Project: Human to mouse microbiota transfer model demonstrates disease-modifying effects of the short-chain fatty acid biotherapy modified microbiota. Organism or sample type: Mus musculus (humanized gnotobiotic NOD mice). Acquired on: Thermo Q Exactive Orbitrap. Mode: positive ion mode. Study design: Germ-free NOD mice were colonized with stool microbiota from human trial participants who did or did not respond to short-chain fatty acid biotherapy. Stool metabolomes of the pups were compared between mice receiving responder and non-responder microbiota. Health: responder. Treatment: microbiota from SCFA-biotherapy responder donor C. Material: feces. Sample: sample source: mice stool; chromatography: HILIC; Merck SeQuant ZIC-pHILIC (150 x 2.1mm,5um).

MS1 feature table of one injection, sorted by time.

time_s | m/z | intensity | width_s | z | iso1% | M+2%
1299 | 186.124 | 2.6e6 | 17 | - | - | -
1299 | 343.198 | 2.5e6 | 17 | 1 | 15 | -
1299 | 141.114 | 1.6e6 | 82 | - | - | -
1300 | 274.140 | 2.4e6 | 32 | - | - | -
1302 | 423.198 | 1.3e6 | 14 | 1 | 23 | -
1303 | 139.018 | 3.4e6 | 480 | - | - | -
1303 | 254.150 | 1.1e6 | 16 | - | - | -
1304 | 211.145 | 1.4e6 | 20 | - | - | -
1305 | 181.134 | 4.2e6 | 20 | 1 | 14 | -
1305 | 354.182 | 2.5e6 | 55 | - | - | -
1305 | 481.204 | 1.9e6 | 18 | 1 | 22 | -
1305 | 117.102 | 1.6e6 | 19 | - | - | -
1306 | 259.129 | 4.5e6 | 22 | 1 | 15 | -
1308 | 162.077 | 3.7e6 | 31 | - | - | -
1308 | 152.092 | 1.2e6 | 26 | - | - | -
1309 | 376.172 | 2.4e6 | 16 | 1 | 19 | -
1311 | 216.135 | 2.4e6 | 19 | 1 | 11 | -
1313 | 135.092 | 1.5e6 | 48 | - | - | -
1317 | 289.139 | 4.3e6 | 17 | 1 | 12 | -
1317 | 97.991 | 4.2e6 | 11 | - | - | -
1317 | 349.161 | 3.8e6 | 20 | 1 | 14 | -
1317 | 189.135 | 2.7e6 | 19 | 1 | 8 | -
1317 | 219.134 | 2.5e6 | 27 | 1 | 10 | -
1318 | 234.134 | 2.7e6 | 36 | - | - | -
1319 | 271.129 | 1.0e6 | 40 | 1 | 14 | -
1324 | 423.125 | 1.1e6 | 19 | 1 | 21 | -
1325 | 303.082 | 9.6e5 | 15 | - | - | -
1327 | 275.172 | 1.8e6 | 15 | - | - | -
1327 | 439.193 | 1.6e6 | 12 | 1 | 19 | -
1330 | 337.172 | 2.5e6 | 14 | - | - | -
1331 | 191.103 | 1.6e6 | 16 | - | - | -
1332 | 129.103 | 1.6e6 | 24 | - | - | -
1332 | 319.165 | 1.4e6 | 12 | - | - | -
1332 | 304.151 | 9.3e5 | 66 | - | - | -
1333 | 169.095 | 2.3e6 | 18 | 1 | 11 | -
1333 | 358.201 | 1.5e6 | 16 | - | - | -
1334 | 155.127 | 2.1e6 | 13 | - | - | -
1342 | 241.119 | 1.2e6 | 29 | - | - | -
1351 | 378.176 | 2.9e6 | 39 | - | - | -
1361 | 97.992 | 4.1e6 | 30 | - | - | -
1375 | 165.103 | 1.2e6 | 45 | - | - | -
1381 | 235.108 | 1.3e6 | 57 | - | - | -
1383 | 90.092 | 1.1e6 | 30 | 1 | 6 | -
1389 | 250.129 | 1.7e6 | 44 | - | - | -
1408 | 176.116 | 1.4e6 | 23 | - | - | -
1408 | 219.109 | 9.1e5 | 20 | - | - | -
1409 | 146.129 | 1.2e6 | 31 | - | - | -
1410 | 232.130 | 2.2e6 | 58 | - | - | -
1410 | 174.124 | 1.5e6 | 43 | - | - | -
1410 | 386.207 | 9.1e5 | 16 | - | - | -
1430 | 97.991 | 4.6e6 | 234 | - | - | -
1432 | 215.094 | 9.4e5 | 83 | - | - | -
1433 | 115.087 | 3.3e6 | 31 | - | - | -
1433 | 256.102 | 2.1e6 | 45 | 1 | 13 | -
1440 | 258.157 | 1.6e6 | 49 | - | - | -
1452 | 218.114 | 2.1e6 | 61 | - | - | -
1486 | 202.119 | 1.4e6 | 80 | - | - | -
1532 | 244.141 | 2.9e6 | 71 | - | - | -
1585 | 172.109 | 1.3e6 | 91 | - | - | -
1615 | 97.992 | 4.1e6 | 12 | - | - | -
1615 | 214.130 | 2.4e6 | 40 | 1 | 8 | -
1624 | 234.078 | 3.9e6 | 129 | 1 | 8 | -
1625 | 317.173 | 2.8e6 | 7 | 1 | 19 | -
1625 | 140.997 | 9.3e5 | 120 | - | - | -
1626 | 104.071 | 1.2e6 | 19 | - | - | -
1627 | 165.055 | 2.9e6 | 10 | 1 | 11 | -
1627 | 183.066 | 2.5e6 | 9 | 1 | 12 | -
1627 | 161.097 | 2.3e6 | 11 | 1 | 13 | -
1627 | 294.207 | 1.5e6 | 11 | 1 | 21 | -
1627 | 312.217 | 1.4e6 | 10 | 1 | 23 | -
1627 | 296.223 | 1.4e6 | 8 | 1 | 17 | -
1627 | 277.180 | 1.3e6 | 10 | 1 | 21 | -
1627 | 203.107 | 1.1e6 | 9 | 1 | 13 | -
1628 | 196.955 | 1.7e6 | 8 | - | - | -
1628 | 221.118 | 1.7e6 | 9 | 1 | 14 | -
1629 | 274.932 | 1.3e6 | 7 | - | - | -
1630 | 171.113 | 2.7e6 | 105 | - | - | -
1630 | 102.092 | 2.3e6 | 9 | 1 | 7 | -
1636 | 214.091 | 4.0e6 | 205 | - | - | -
1638 | 194.118 | 2.2e6 | 42 | - | - | -
1640 | 349.265 | 1.3e6 | 21 | 2 | 64 | -
1642 | 194.085 | 9.4e5 | 32 | - | - | -
1643 | 462.352 | 1.1e6 | 26 | 2 | 49 | -
1645 | 119.082 | 9.3e5 | 30 | - | - | -
1645 | 177.055 | 3.6e6 | 17 | - | - | -
1645 | 208.170 | 9.9e5 | 23 | - | - | -
1646 | 149.024 | 5.1e6 | 27 | 1 | 10 | -
1646 | 497.338 | 4.6e6 | 25 | 1 | 37 | -
1646 | 144.139 | 3.4e6 | 19 | - | - | -
1646 | 343.154 | 2.7e6 | 17 | 1 | 22 | -
1646 | 351.752 | 1.8e6 | 21 | - | - | -
1646 | 209.165 | 1.7e6 | 22 | - | - | -
1646 | 192.139 | 1.7e6 | 19 | - | - | -
1646 | 238.181 | 1.6e6 | 20 | - | - | -
1646 | 234.186 | 1.4e6 | 33 | - | - | -
1646 | 272.259 | 1.4e6 | 15 | - | - | -
1646 | 85.064 | 1.2e6 | 57 | - | - | -
1646 | 199.170 | 1.1e6 | 28 | - | - | -
1646 | 243.207 | 1.0e6 | 18 | - | - | -
1646 | 327.009 | 9.4e5 | 10 | - | - | -
1647 | 279.159 | 4.0e6 | 19 | 1 | 25 | -
1647 | 360.181 | 3.0e6 | 16 | 1 | 23 | -
1647 | 172.134 | 2.3e6 | 46 | - | - | -
1647 | 220.134 | 1.9e6 | 24 | - | - | -
1647 | 253.192 | 1.3e6 | 23 | - | - | -
1647 | 304.249 | 1.2e6 | 10 | - | - | -
1647 | 702.496 | 1.1e6 | 22 | - | - | -
1647 | 212.165 | 1.1e6 | 19 | - | - | -
1647 | 401.248 | 9.8e5 | 25 | - | - | -
1647 | 295.238 | 9.6e5 | 17 | - | - | -
1647 | 256.155 | 9.6e5 | 21 | - | - | -
1647 | 365.207 | 9.3e5 | 24 | - | - | -
1648 | 158.154 | 4.7e6 | 21 | - | - | -
1648 | 228.196 | 4.6e6 | 23 | 1 | 14 | -
1648 | 278.213 | 3.8e6 | 17 | 1 | 25 | -
1648 | 223.097 | 3.5e6 | 26 | 1 | 20 | -
1648 | 383.218 | 3.2e6 | 27 | - | - | -
1648 | 172.170 | 2.5e6 | 17 | 1 | 15 | -
1648 | 275.176 | 1.6e6 | 14 | - | - | -
1648 | 238.144 | 1.5e6 | 21 | - | - | -
1648 | 393.312 | 1.4e6 | 16 | - | - | -
1648 | 171.150 | 9.2e5 | 31 | - | - | -
1649 | 340.303 | 2.1e6 | 28 | - | - | -
1649 | 340.181 | 1.9e6 | 9 | - | - | -
1649 | 228.232 | 1.8e6 | 20 | 1 | 21 | -
1649 | 207.160 | 1.5e6 | 16 | - | - | -
1649 | 227.199 | 1.1e6 | 24 | - | - | -
1649 | 197.129 | 1.1e6 | 22 | - | - | -
1649 | 254.175 | 1.1e6 | 18 | - | - | -
1650 | 340.328 | 1.6e6 | 10 | - | - | -
1650 | 316.189 | 1.5e6 | 18 | - | - | -
1650 | 453.292 | 1.2e6 | 26 | - | - | -
1650 | 155.118 | 1.2e6 | 37 | - | - | -
1651 | 400.245 | 4.2e6 | 31 | - | - | -
1651 | 222.149 | 3.3e6 | 21 | 1 | 17 | -
1651 | 340.294 | 1.5e6 | 21 | - | - | -
1651 | 453.278 | 1.4e6 | 32 | - | - | -
1651 | 453.397 | 1.2e6 | 29 | - | - | -
1651 | 100.076 | 9.2e5 | 52 | - | - | -
1652 | 343.295 | 1.3e6 | 20 | - | - | -
1653 | 123.056 | 1.4e6 | 40 | - | - | -
1654 | 217.108 | 2.0e6 | 29 | - | - | -
1654 | 338.342 | 9.4e5 | 21 | - | - | -
1655 | 277.230 | 2.2e6 | 92 | - | - | -
1655 | 475.326 | 2.2e6 | 26 | 1 | 27 | -
1655 | 150.113 | 1.1e6 | 33 | - | - | -
1655 | 210.186 | 1.1e6 | 25 | - | - | -
1655 | 248.165 | 1.0e6 | 21 | - | - | -
1656 | 215.176 | 9.2e5 | 26 | - | - | -
1657 | 114.092 | 1.7e6 | 27 | - | - | -
1657 | 405.199 | 1.1e6 | 29 | - | - | -
1657 | 236.074 | 9.0e5 | 15 | - | - | -
1658 | 225.197 | 3.0e6 | 21 | 1 | 16 | -
1658 | 180.103 | 1.1e6 | 22 | - | - | -
1660 | 342.266 | 1.1e6 | 22 | - | - | -
1661 | 227.678 | 2.2e6 | 85 | - | - | -
1671 | 198.005 | 1.2e6 | 16 | - | - | -
1693 | 340.191 | 1.7e6 | 8 | - | - | -
1697 | 340.331 | 1.6e6 | 5 | - | - | -
1697 | 340.178 | 1.0e6 | 7 | - | - | -
1699 | 340.226 | 2.5e6 | 22 | - | - | -
1703 | 112.087 | 1.3e6 | 76 | - | - | -
1704 | 351.251 | 4.0e6 | 31 | 1 | 13 | -
1704 | 85.064 | 1.1e6 | 27 | - | - | -
1705 | 701.494 | 2.8e6 | 31 | 1 | 46 | -
1705 | 343.307 | 1.0e6 | 23 | - | - | -
1705 | 698.544 | 9.2e5 | 31 | - | - | -
1706 | 340.217 | 2.4e6 | 41 | 2 | 38 | -
1708 | 340.294 | 1.4e6 | 17 | - | - | -
1709 | 340.315 | 1.2e6 | 29 | - | - | -
1710 | 331.255 | 2.9e6 | 87 | 2 | 44 | -
1720 | 340.328 | 1.1e6 | 7 | - | - | -
1736 | 119.082 | 1.0e6 | 4 | - | - | -
1750 | 119.082 | 9.1e5 | 5 | - | - | -
1757 | 151.033 | 1.6e6 | 22 | 1 | 9 | 5
1768 | 119.082 | 1.0e6 | 4 | - | - | -
1768 | 103.087 | 9.4e5 | 5 | - | - | -
